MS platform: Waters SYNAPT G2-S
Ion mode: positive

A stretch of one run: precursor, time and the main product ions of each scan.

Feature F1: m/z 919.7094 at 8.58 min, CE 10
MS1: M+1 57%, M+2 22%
(137.110,4)  (392.913,4)  (413.676,4)  (457.094,4)  (471.756,8)  (663.421,6)  (725.755,4)  (726.738,5)  (738.640,5)  (799.225,5)  (807.872,8)  (833.854,9)  (851.719,5)  (856.677,8)  (868.417,6)  (875.840,5)  (919.704,100)  (919.722,34)

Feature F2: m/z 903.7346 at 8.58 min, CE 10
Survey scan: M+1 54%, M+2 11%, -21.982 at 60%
(256.077,12)  (403.707,9)  (425.498,9)  (437.325,9)  (494.035,9)  (508.048,18)  (560.430,9)  (585.594,9)  (599.680,10)  (713.893,9)  (750.352,9)  (751.855,15)  (793.678,9)  (861.079,10)  (876.951,11)  (899.776,15)  (903.725,100)  (903.747,73)

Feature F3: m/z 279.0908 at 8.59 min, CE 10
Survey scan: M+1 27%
(104.097,11)  (133.824,10)  (142.818,65)  (173.047,14)  (200.856,11)  (201.042,69)  (201.054,24)  (203.049,13)  (219.948,29)  (239.885,11)  (240.888,15)  (263.021,11)  (279.090,100)

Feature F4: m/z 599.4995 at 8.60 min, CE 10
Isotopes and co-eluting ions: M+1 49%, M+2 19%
(81.069,18)  (145.098,34)  (159.880,19)  (165.170,11)  (202.139,11)  (217.013,10)  (325.692,11)  (349.307,11)  (350.394,10)  (364.820,11)  (450.048,14)  (599.497,100)

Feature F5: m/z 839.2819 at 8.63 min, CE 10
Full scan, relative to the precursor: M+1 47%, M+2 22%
(167.024,3)  (185.127,3)  (354.718,4)  (527.355,8)  (535.418,3)  (621.331,6)  (638.321,3)  (660.033,3)  (662.699,7)  (681.159,3)  (687.290,5)  (689.329,9)  (720.448,6)  (721.287,4)  (778.221,4)  (792.999,9)  (799.556,6)  (839.281,100)

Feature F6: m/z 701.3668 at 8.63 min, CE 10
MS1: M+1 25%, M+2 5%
(106.957,5)  (236.204,5)  (369.229,8)  (371.161,100)  (373.171,6)  (373.340,11)  (376.672,9)  (389.192,6)  (389.833,7)  (390.003,10)  (430.099,17)  (446.043,5)  (473.326,16)  (539.311,9)  (567.384,8)  (607.486,5)  (614.356,6)  (701.370,88)

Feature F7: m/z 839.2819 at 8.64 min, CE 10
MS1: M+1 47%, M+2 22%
(416.274,1)  (449.460,1)  (513.409,1)  (580.764,2)  (626.897,5)  (638.229,1)  (646.242,2)  (734.121,2)  (741.762,3)  (744.891,1)  (753.861,1)  (839.281,100)

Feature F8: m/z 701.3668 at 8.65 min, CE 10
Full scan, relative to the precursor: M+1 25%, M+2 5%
(305.341,5)  (332.820,3)  (353.164,3)  (370.712,8)  (371.164,100)  (372.159,8)  (372.168,20)  (373.164,4)  (427.035,5)  (497.196,3)  (505.465,3)  (539.317,3)  (554.866,4)  (557.786,5)  (618.235,4)  (628.160,8)  (644.987,5)  (701.367,7)

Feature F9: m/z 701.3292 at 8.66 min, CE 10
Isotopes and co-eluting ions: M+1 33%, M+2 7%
(94.955,31)  (251.086,4)  (274.919,4)  (275.043,2)  (322.889,3)  (371.164,60)  (393.238,3)  (415.049,3)  (422.486,2)  (424.416,2)  (481.255,2)  (510.810,2)  (599.266,3)  (606.954,5)  (612.829,2)  (693.521,2)  (697.746,2)  (701.330,100)

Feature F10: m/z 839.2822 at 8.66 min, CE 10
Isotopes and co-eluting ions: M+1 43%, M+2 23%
(299.877,2)  (328.735,3)  (343.951,3)  (488.313,4)  (511.431,3)  (528.668,3)  (529.340,3)  (553.043,2)  (553.302,2)  (563.221,2)  (563.942,3)  (637.878,3)  (762.318,3)  (781.373,5)  (823.332,2)  (827.941,5)  (833.644,24)  (839.280,100)

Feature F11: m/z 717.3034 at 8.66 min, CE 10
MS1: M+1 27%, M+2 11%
(73.017,1)  (233.080,3)  (370.089,2)  (415.848,4)  (464.672,2)  (478.766,2)  (486.089,2)  (515.664,2)  (549.939,2)  (597.223,2)  (629.329,2)  (663.973,2)  (670.351,2)  (672.946,2)  (672.991,2)  (680.011,2)  (714.512,2)  (717.302,100)

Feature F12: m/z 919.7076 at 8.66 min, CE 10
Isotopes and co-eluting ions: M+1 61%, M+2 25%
(176.810,3)  (459.450,5)  (466.341,3)  (472.232,8)  (542.563,5)  (642.603,3)  (659.296,4)  (667.915,3)  (702.979,7)  (710.458,4)  (735.910,3)  (813.385,3)  (821.765,3)  (865.373,3)  (894.536,4)  (904.892,5)  (914.152,9)  (919.700,100)

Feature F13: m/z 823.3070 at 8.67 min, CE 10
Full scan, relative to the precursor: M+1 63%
(51.914,2)  (51.957,2)  (61.917,2)  (75.073,2)  (326.402,2)  (485.917,2)  (554.418,4)  (662.217,4)  (669.667,2)  (724.936,4)  (732.848,2)  (733.198,2)  (749.266,4)  (751.273,3)  (762.040,2)  (776.972,3)  (802.241,3)  (823.312,100)

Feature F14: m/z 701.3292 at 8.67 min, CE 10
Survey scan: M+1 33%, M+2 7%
(71.933,4)  (135.923,5)  (200.175,5)  (221.151,7)  (340.198,16)  (371.165,58)  (372.173,30)  (382.424,7)  (425.175,5)  (546.530,5)  (546.734,6)  (598.555,8)  (610.632,8)  (623.419,9)  (653.596,5)  (686.122,9)  (701.326,100)  (701.337,40)

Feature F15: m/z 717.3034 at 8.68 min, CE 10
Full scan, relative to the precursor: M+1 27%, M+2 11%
(64.963,7)  (101.039,7)  (199.169,16)  (336.256,18)  (387.141,11)  (388.129,9)  (419.130,12)  (462.956,8)  (498.273,7)  (615.617,14)  (626.954,11)  (656.516,13)  (668.576,12)  (669.127,8)  (679.664,7)  (696.679,10)  (717.297,100)  (717.312,30)

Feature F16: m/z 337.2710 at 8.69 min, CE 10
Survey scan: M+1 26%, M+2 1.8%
(84.879,21)  (89.954,19)  (95.086,29)  (96.076,24)  (109.098,60)  (123.113,30)  (153.847,33)  (175.150,22)  (229.146,18)  (242.907,17)  (262.239,20)  (276.016,29)  (282.942,84)  (295.044,29)  (298.143,28)  (315.071,43)  (332.128,28)  (337.269,100)

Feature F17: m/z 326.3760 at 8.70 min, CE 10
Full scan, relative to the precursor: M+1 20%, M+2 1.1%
(66.976,4)  (98.983,3)  (108.953,3)  (123.044,4)  (143.085,3)  (146.098,5)  (150.921,3)  (184.071,5)  (184.207,8)  (186.218,8)  (186.224,3)  (187.226,3)  (226.211,6)  (249.163,4)  (255.753,3)  (257.984,4)  (326.376,100)

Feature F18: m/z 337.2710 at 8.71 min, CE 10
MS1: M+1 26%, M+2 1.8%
(71.077,22)  (78.005,27)  (117.029,29)  (243.062,22)  (294.798,25)  (308.239,22)  (337.270,100)

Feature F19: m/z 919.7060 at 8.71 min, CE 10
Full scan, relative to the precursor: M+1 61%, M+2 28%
(78.002,2)  (326.970,2)  (336.727,2)  (474.903,3)  (528.525,2)  (535.026,2)  (565.174,2)  (617.922,2)  (643.878,2)  (663.872,2)  (664.262,2)  (698.098,2)  (790.397,2)  (807.904,2)  (817.297,3)  (876.215,2)  (917.300,6)  (919.704,100)

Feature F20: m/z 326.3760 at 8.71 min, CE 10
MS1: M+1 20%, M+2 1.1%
(91.921,4)  (162.939,5)  (184.831,4)  (191.110,4)  (209.874,3)  (233.037,7)  (241.941,4)  (246.821,4)  (247.837,7)  (299.270,4)  (326.376,100)

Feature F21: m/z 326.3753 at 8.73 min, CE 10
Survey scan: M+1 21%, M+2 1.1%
(90.020,88)  (112.989,100)  (171.862,100)  (184.200,82)  (211.239,82)  (313.686,82)

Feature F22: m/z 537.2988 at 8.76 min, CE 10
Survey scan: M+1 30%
(62.887,1)  (121.064,2)  (138.878,1)  (240.114,1)  (244.049,1)  (248.022,1)  (264.120,1)  (287.034,1)  (342.224,3)  (369.241,1)  (382.743,3)  (387.289,2)  (428.513,3)  (439.398,1)  (447.029,1)  (489.374,1)  (493.931,1)  (537.298,100)

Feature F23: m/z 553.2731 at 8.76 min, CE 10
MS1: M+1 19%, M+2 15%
(79.927,2)  (98.974,2)  (128.005,2)  (177.166,2)  (211.026,3)  (262.900,2)  (346.889,4)  (427.964,5)  (431.480,3)  (431.860,2)  (433.263,2)  (447.327,7)  (485.769,2)  (521.241,4)  (521.393,2)  (553.270,100)

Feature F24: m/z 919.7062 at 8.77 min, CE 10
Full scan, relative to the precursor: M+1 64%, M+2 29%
(84.062,3)  (101.936,3)  (140.011,3)  (413.847,4)  (433.680,3)  (484.452,3)  (520.380,4)  (576.173,3)  (586.627,4)  (587.501,5)  (641.330,3)  (665.539,7)  (733.932,4)  (798.267,4)  (813.627,3)  (842.658,4)  (873.570,15)  (919.703,100)

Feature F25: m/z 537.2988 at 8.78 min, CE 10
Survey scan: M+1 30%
(295.873,1)  (342.017,1)  (345.109,1)  (360.211,1)  (468.205,1)  (469.837,1)  (510.563,1)  (523.131,1)  (537.299,100)

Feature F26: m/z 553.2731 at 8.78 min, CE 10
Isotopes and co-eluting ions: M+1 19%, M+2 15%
(166.808,1)  (199.169,1)  (202.162,1)  (346.112,1)  (414.127,1)  (454.275,1)  (491.080,1)  (510.489,1)  (553.273,100)

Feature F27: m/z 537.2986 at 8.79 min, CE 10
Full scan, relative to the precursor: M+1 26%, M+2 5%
(51.061,1)  (117.127,1)  (143.030,1)  (183.978,1)  (203.049,1)  (225.241,1)  (247.781,1)  (256.962,1)  (260.084,1)  (373.908,1)  (375.243,2)  (394.413,2)  (416.025,1)  (440.356,1)  (516.802,2)  (521.265,1)  (529.723,1)  (537.299,100)

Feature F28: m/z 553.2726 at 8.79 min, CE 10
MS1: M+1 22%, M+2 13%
(70.956,4)  (98.976,6)  (118.894,2)  (122.018,2)  (139.989,3)  (176.863,2)  (322.961,5)  (341.652,2)  (397.968,2)  (418.037,2)  (427.930,6)  (444.535,3)  (452.686,2)  (494.572,3)  (514.704,5)  (525.312,5)  (553.272,100)

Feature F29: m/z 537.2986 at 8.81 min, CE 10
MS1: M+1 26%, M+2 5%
(184.934,1)  (214.975,2)  (259.079,2)  (269.336,1)  (321.692,2)  (338.290,1)  (377.398,1)  (380.983,2)  (382.733,1)  (399.174,1)  (413.802,2)  (417.035,2)  (436.695,1)  (447.234,1)  (470.873,1)  (482.477,2)  (495.809,2)  (537.297,100)

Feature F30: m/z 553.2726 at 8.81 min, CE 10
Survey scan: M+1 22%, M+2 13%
(125.084,8)  (341.800,8)  (402.054,8)  (425.377,9)  (431.931,17)  (465.502,11)  (470.380,8)  (513.065,13)  (520.780,11)  (521.321,8)  (534.279,16)  (553.273,100)

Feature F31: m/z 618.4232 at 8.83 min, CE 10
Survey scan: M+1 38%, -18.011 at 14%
(106.106,100)  (120.091,33)  (143.086,46)  (197.129,34)  (200.151,31)  (209.129,31)  (221.131,53)  (233.152,76)  (256.181,67)  (261.163,40)  (272.175,35)  (279.201,33)  (311.071,35)  (347.369,34)  (351.919,39)  (364.762,29)  (600.411,39)  (618.427,83)

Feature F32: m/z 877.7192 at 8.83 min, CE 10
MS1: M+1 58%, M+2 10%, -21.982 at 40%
(59.070,3)  (110.121,3)  (193.927,3)  (197.874,3)  (553.271,4)  (588.110,4)  (597.488,4)  (621.483,4)  (633.332,3)  (686.987,6)  (709.154,4)  (717.662,3)  (781.040,3)  (797.202,3)  (797.556,3)  (798.568,3)  (843.166,4)  (877.719,100)

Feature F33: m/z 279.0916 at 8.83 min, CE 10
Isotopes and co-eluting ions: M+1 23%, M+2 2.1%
(95.861,10)  (125.980,9)  (152.874,19)  (178.075,13)  (178.158,19)  (192.140,10)  (199.860,16)  (201.043,69)  (201.048,32)  (201.066,12)  (202.050,10)  (279.089,100)

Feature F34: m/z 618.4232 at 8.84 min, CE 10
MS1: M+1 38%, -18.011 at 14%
(117.069,100)  (121.099,71)  (165.088,85)  (167.016,71)  (183.109,38)  (197.117,44)  (209.132,40)  (249.088,40)  (253.159,52)  (268.176,52)  (289.193,65)  (307.000,90)  (333.268,40)  (366.254,54)  (399.267,79)  (490.329,46)  (490.349,42)  (618.428,58)

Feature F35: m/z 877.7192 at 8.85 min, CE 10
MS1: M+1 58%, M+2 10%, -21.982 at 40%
(181.803,7)  (222.873,6)  (240.302,7)  (350.201,15)  (373.086,6)  (526.989,16)  (558.961,10)  (585.125,8)  (611.523,6)  (631.340,7)  (662.831,16)  (686.134,7)  (692.655,6)  (694.031,10)  (770.012,9)  (779.566,7)  (830.111,8)  (877.717,100)

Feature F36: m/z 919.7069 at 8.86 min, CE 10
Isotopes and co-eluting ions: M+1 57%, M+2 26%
(135.078,13)  (273.723,9)  (529.518,18)  (687.787,10)  (872.766,18)  (873.762,12)  (881.757,24)  (882.761,9)  (893.679,9)  (893.695,28)  (894.701,26)  (895.705,15)  (898.774,20)  (903.733,23)  (904.740,15)  (905.791,10)  (919.699,100)  (919.719,46)

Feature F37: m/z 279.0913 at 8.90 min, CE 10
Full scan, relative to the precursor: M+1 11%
(71.014,8)  (133.872,8)  (166.064,14)  (187.017,10)  (201.043,86)  (202.048,15)  (241.066,7)  (248.811,7)  (250.970,8)  (262.118,11)  (279.093,100)

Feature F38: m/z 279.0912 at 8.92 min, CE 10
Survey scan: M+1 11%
(81.071,23)  (95.004,33)  (110.046,13)  (122.998,22)  (134.093,43)  (140.993,29)  (144.078,21)  (170.910,15)  (171.861,22)  (176.130,14)  (201.044,100)  (279.088,89)

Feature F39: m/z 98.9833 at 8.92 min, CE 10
(69.080,100)

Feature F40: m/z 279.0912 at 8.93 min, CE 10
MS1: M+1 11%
(122.997,15)  (134.876,13)  (178.071,15)  (190.796,12)  (199.856,12)  (199.863,13)  (201.039,33)  (201.044,100)  (202.047,40)  (213.032,12)  (226.041,19)  (279.089,61)

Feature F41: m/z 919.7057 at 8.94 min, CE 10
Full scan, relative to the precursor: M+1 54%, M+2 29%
(298.009,4)  (441.434,4)  (538.534,4)  (545.255,3)  (678.945,3)  (855.732,5)  (872.766,14)  (877.702,4)  (878.711,4)  (879.713,3)  (881.740,3)  (882.756,4)  (893.680,7)  (893.701,5)  (894.697,3)  (898.781,6)  (899.784,6)  (919.704,100)

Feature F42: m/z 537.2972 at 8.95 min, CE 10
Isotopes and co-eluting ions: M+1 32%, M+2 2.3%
(150.828,2)  (179.118,1)  (183.075,2)  (193.209,2)  (205.239,1)  (245.307,2)  (279.810,4)  (296.259,2)  (320.079,2)  (337.028,2)  (347.948,2)  (405.786,2)  (436.653,2)  (438.761,2)  (473.848,2)  (490.033,2)  (514.476,2)  (537.299,100)

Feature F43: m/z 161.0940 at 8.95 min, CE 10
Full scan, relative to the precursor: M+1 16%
(53.084,41)  (95.068,100)  (135.041,78)  (137.069,57)

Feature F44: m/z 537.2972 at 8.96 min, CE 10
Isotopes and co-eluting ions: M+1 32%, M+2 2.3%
(239.936,6)  (269.167,3)  (336.336,3)  (384.214,3)  (386.271,3)  (388.958,3)  (389.036,3)  (395.120,3)  (482.001,4)  (499.118,5)  (537.295,100)

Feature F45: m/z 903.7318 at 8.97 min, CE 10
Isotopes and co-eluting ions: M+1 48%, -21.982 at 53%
(133.012,6)  (324.119,6)  (334.138,6)  (344.175,6)  (455.983,6)  (531.477,6)  (560.776,10)  (621.466,9)  (623.494,23)  (624.501,6)  (653.145,6)  (661.199,8)  (730.224,9)  (856.790,8)  (868.628,9)  (903.730,100)

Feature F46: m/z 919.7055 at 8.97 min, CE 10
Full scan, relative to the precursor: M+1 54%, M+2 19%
(75.893,4)  (235.149,4)  (346.947,4)  (412.443,4)  (516.154,6)  (601.325,5)  (699.180,4)  (717.563,8)  (840.278,5)  (855.922,6)  (864.126,4)  (865.729,5)  (884.526,5)  (893.681,10)  (893.696,18)  (898.771,9)  (903.724,6)  (919.701,100)

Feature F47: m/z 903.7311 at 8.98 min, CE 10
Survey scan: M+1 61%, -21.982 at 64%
(263.239,4)  (442.497,5)  (542.570,16)  (565.794,5)  (576.886,4)  (623.500,11)  (632.390,5)  (641.724,4)  (648.359,7)  (729.803,5)  (777.336,4)  (809.814,6)  (871.861,9)  (873.700,9)  (890.933,4)  (893.675,4)  (903.729,100)  (903.742,33)

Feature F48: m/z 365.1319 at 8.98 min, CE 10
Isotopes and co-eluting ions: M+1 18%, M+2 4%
(65.944,18)  (122.001,16)  (146.175,18)  (211.811,52)  (254.042,18)  (266.931,39)  (321.331,16)  (325.149,41)  (347.169,31)  (360.683,16)  (365.128,100)

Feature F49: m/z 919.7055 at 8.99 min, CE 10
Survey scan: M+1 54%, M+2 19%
(63.000,1)  (110.015,3)  (404.253,1)  (427.289,4)  (493.901,1)  (529.816,1)  (543.714,2)  (634.446,2)  (752.388,3)  (758.381,1)  (797.410,1)  (805.389,1)  (813.605,2)  (837.733,2)  (856.741,2)  (875.239,3)  (883.467,2)  (919.704,100)

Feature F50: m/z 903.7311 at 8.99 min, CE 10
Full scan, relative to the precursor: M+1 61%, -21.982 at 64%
(174.914,3)  (222.835,3)  (269.776,3)  (395.026,3)  (431.495,8)  (437.157,3)  (593.952,3)  (621.476,5)  (673.426,3)  (750.769,3)  (753.561,5)  (767.309,7)  (809.335,3)  (815.486,6)  (865.038,5)  (893.688,3)  (894.700,9)  (903.728,100)

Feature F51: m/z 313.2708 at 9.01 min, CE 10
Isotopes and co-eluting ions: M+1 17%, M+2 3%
(115.048,14)  (117.864,15)  (151.924,13)  (236.117,13)  (267.206,27)  (269.185,16)  (292.210,13)  (313.272,100)

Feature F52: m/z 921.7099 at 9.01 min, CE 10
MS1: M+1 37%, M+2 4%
(461.205,9)  (465.312,7)  (485.413,9)  (576.501,15)  (587.849,17)  (615.429,11)  (637.465,11)  (698.426,10)  (702.278,9)  (728.962,15)  (758.213,10)  (765.620,9)  (794.650,9)  (916.341,12)  (916.939,29)  (919.167,10)  (919.714,53)  (921.705,100)

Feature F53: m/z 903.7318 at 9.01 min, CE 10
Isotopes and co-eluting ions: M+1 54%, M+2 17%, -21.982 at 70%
(72.922,4)  (74.912,4)  (80.967,5)  (182.198,6)  (296.820,7)  (350.357,5)  (401.739,4)  (520.089,4)  (561.256,7)  (599.508,4)  (600.602,7)  (602.522,4)  (623.493,11)  (624.494,6)  (635.540,6)  (734.674,10)  (857.188,5)  (903.729,100)

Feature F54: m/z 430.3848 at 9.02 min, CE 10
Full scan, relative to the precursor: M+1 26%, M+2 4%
(120.080,6)  (190.874,4)  (198.220,4)  (217.832,5)  (227.084,13)  (241.998,4)  (284.090,5)  (298.169,5)  (311.290,100)  (311.747,4)  (312.288,10)  (312.299,7)  (331.932,8)  (347.784,4)  (348.732,13)  (383.786,8)  (393.998,6)  (430.385,76)

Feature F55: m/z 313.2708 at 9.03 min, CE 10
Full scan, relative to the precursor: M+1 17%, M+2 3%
(83.076,41)  (95.085,62)  (158.891,59)  (161.046,36)  (173.127,36)  (269.256,38)  (280.986,100)  (299.077,59)  (309.721,36)  (313.273,39)

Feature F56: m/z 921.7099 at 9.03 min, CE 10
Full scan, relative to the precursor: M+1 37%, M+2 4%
(62.913,4)  (174.926,4)  (333.209,4)  (388.308,4)  (410.679,5)  (424.946,4)  (456.159,4)  (528.273,6)  (536.128,4)  (566.318,4)  (578.517,6)  (579.792,4)  (586.507,5)  (588.114,5)  (861.672,4)  (919.703,13)  (919.721,5)  (921.708,100)

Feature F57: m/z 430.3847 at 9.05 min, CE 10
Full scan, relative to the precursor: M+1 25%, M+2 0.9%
(66.047,12)  (70.893,14)  (137.132,37)  (142.988,13)  (172.169,17)  (191.179,13)  (262.755,12)  (280.252,12)  (286.804,25)  (306.250,23)  (311.293,68)  (322.330,14)  (334.789,14)  (370.402,13)  (386.660,12)  (388.145,24)  (423.359,14)  (430.386,100)

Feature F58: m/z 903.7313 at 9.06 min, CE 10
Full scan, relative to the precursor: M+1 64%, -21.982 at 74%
(76.940,3)  (149.967,3)  (316.115,3)  (496.888,3)  (553.426,5)  (623.497,3)  (666.943,5)  (683.145,3)  (689.797,3)  (713.989,3)  (746.722,3)  (777.187,3)  (821.095,5)  (836.637,3)  (844.814,3)  (848.515,5)  (878.718,11)  (903.731,100)

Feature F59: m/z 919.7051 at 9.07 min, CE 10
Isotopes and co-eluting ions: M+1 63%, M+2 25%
(310.973,16)  (325.715,5)  (545.387,5)  (784.312,5)  (805.086,6)  (855.719,5)  (872.766,14)  (877.713,9)  (878.730,8)  (881.746,10)  (882.756,5)  (893.682,19)  (894.682,6)  (895.700,9)  (898.763,5)  (899.792,9)  (904.734,7)  (919.702,100)

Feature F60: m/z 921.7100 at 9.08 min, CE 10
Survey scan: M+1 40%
(104.849,3)  (220.797,3)  (396.306,9)  (530.291,11)  (535.950,4)  (549.847,5)  (557.367,3)  (601.514,4)  (648.799,3)  (676.407,5)  (739.143,3)  (808.187,4)  (876.799,3)  (877.720,9)  (881.463,5)  (881.752,4)  (918.574,8)  (921.707,100)

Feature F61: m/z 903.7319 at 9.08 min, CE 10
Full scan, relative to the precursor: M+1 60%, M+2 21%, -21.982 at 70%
(139.104,2)  (255.212,3)  (312.056,2)  (400.757,2)  (458.737,5)  (467.850,3)  (575.228,4)  (601.517,7)  (621.469,3)  (655.468,2)  (667.350,5)  (689.279,5)  (695.347,3)  (704.348,4)  (745.262,3)  (758.995,3)  (817.620,4)  (903.731,100)

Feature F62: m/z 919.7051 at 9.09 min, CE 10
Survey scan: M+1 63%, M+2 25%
(50.079,2)  (119.158,1)  (183.788,1)  (188.049,1)  (413.723,2)  (547.205,2)  (576.654,3)  (579.276,2)  (684.537,2)  (688.224,2)  (711.535,3)  (730.879,2)  (785.973,3)  (802.538,3)  (837.437,4)  (855.737,5)  (879.828,2)  (919.704,100)

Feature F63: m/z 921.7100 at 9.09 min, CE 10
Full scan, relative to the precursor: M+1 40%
(53.084,6)  (72.040,6)  (75.107,6)  (107.083,6)  (213.056,6)  (363.950,6)  (394.910,6)  (421.378,6)  (459.864,9)  (489.138,7)  (495.814,6)  (531.746,9)  (557.610,6)  (626.476,6)  (705.255,13)  (823.934,18)  (836.467,12)  (921.708,100)

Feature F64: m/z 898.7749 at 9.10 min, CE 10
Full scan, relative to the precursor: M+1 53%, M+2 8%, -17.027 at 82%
(221.229,14)  (339.278,15)  (345.277,12)  (379.243,16)  (527.470,18)  (547.867,18)  (580.513,16)  (599.467,14)  (599.491,71)  (600.499,49)  (601.515,75)  (602.501,20)  (602.511,66)  (602.523,28)  (748.555,14)  (849.182,13)  (861.008,14)  (898.772,100)

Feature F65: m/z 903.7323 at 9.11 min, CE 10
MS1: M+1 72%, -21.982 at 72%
(61.968,5)  (300.892,13)  (410.422,16)  (465.026,8)  (468.431,5)  (570.730,16)  (575.351,5)  (601.656,10)  (602.516,5)  (624.487,11)  (624.499,5)  (625.509,11)  (672.695,9)  (681.497,13)  (702.825,9)  (726.409,5)  (827.347,5)  (903.732,100)

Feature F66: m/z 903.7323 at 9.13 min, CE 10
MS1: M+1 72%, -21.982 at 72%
(257.791,3)  (329.699,3)  (452.016,3)  (520.188,3)  (564.060,4)  (569.484,3)  (601.509,3)  (608.912,3)  (614.804,3)  (623.496,3)  (647.851,3)  (710.198,3)  (726.215,7)  (785.553,5)  (831.805,6)  (836.141,3)  (853.954,5)  (903.733,100)

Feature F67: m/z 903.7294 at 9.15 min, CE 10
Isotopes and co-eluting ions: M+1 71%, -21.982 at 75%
(73.914,5)  (143.038,5)  (294.715,8)  (400.805,5)  (412.296,8)  (622.850,7)  (623.494,17)  (624.493,6)  (685.115,6)  (720.464,5)  (773.821,5)  (782.449,5)  (783.973,6)  (864.794,7)  (898.772,8)  (899.772,10)  (903.724,93)  (903.742,100)

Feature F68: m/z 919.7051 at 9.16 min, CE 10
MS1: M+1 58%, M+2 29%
(65.929,1)  (87.051,1)  (325.798,2)  (534.328,2)  (556.916,2)  (574.879,4)  (664.267,2)  (695.363,2)  (763.668,2)  (773.113,5)  (784.885,3)  (795.014,3)  (836.216,2)  (856.745,2)  (858.590,2)  (875.785,2)  (893.260,3)  (919.704,100)

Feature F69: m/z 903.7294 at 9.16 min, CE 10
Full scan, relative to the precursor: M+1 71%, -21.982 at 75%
(78.911,3)  (265.244,6)  (320.387,3)  (380.295,3)  (411.841,5)  (506.507,13)  (623.500,6)  (624.499,6)  (641.461,4)  (649.751,6)  (667.765,3)  (681.440,3)  (830.305,5)  (871.481,8)  (892.541,6)  (898.785,14)  (898.807,5)  (903.727,100)

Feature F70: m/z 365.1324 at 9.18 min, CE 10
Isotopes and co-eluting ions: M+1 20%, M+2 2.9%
(83.114,4)  (92.970,4)  (118.947,3)  (130.093,3)  (209.850,3)  (239.059,4)  (256.890,3)  (261.095,4)  (269.707,3)  (280.960,3)  (293.802,3)  (301.299,5)  (315.377,3)  (324.138,4)  (329.010,3)  (347.687,3)  (362.749,4)  (365.133,100)

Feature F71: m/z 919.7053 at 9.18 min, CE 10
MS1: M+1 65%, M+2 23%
(63.010,2)  (199.147,5)  (201.988,3)  (231.191,4)  (247.824,4)  (324.182,3)  (424.847,5)  (453.700,4)  (536.852,3)  (541.915,2)  (658.321,3)  (669.659,3)  (820.430,2)  (840.831,3)  (892.682,3)  (908.789,3)  (917.759,4)  (919.704,100)

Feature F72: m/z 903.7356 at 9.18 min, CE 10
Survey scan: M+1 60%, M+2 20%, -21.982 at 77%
(333.744,6)  (396.978,4)  (419.706,4)  (467.075,6)  (543.233,3)  (543.291,6)  (576.208,6)  (623.395,3)  (675.685,3)  (708.873,7)  (853.156,5)  (865.064,4)  (885.090,7)  (885.170,3)  (893.723,5)  (895.698,3)  (900.885,3)  (903.732,100)

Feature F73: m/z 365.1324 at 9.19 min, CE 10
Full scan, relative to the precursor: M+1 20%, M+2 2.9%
(117.878,3)  (154.939,3)  (203.108,3)  (243.096,4)  (245.078,4)  (365.132,100)

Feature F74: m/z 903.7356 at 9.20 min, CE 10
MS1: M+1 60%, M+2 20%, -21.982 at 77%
(81.068,4)  (574.604,8)  (601.509,4)  (621.163,3)  (621.472,6)  (622.482,7)  (677.015,4)  (748.832,3)  (763.956,4)  (770.559,7)  (885.293,4)  (893.691,5)  (893.718,6)  (894.692,8)  (896.680,4)  (897.697,4)  (900.508,4)  (903.730,100)
